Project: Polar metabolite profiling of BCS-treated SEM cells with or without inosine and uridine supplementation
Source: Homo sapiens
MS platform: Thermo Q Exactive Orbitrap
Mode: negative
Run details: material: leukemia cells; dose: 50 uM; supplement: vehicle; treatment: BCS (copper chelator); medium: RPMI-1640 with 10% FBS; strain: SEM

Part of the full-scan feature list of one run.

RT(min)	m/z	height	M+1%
12.68	198.005	1.6e6	-
12.68	303.036	3.9e5	-
12.68	219.015	1.9e5	-
12.68	73.029	1.1e5	-
12.68	208.977	1.0e5	-
12.68	257.925	3.0e4	-
12.70	285.025	1.8e5	-
12.70	185.010	1.4e5	-
12.70	231.051	1.3e5	-
12.70	369.008	8.7e4	-
12.70	202.984	6.0e4	-
12.70	255.015	5.2e4	-
12.70	221.031	3.2e4	-
12.72	111.010	7.4e5	-
12.72	140.984	3.3e5	-
12.72	379.033	3.0e5	13
12.72	71.014	1.6e5	-
12.72	205.000	1.3e5	-
12.72	249.025	8.2e4	-
12.72	210.987	7.7e4	-
12.72	523.988	4.2e4	-
12.72	138.003	3.3e4	-
12.72	154.964	3.3e4	-
12.74	143.000	1.2e6	7
12.74	229.959	9.8e5	9
12.74	124.989	4.6e5	7
12.74	157.015	2.6e5	-
12.74	167.000	1.1e5	-
12.74	347.009	7.9e4	-
12.74	197.010	5.4e4	-
12.74	286.971	4.7e4	-
12.74	127.041	3.8e4	-
12.74	86.758	3.5e4	-
12.74	212.974	3.2e4	-
12.74	401.057	3.2e4	-
12.74	549.109	3.0e4	-
12.76	301.020	8.7e4	-
12.76	466.975	7.9e4	-
12.76	184.962	5.8e4	-
12.76	87.020	5.8e4	-
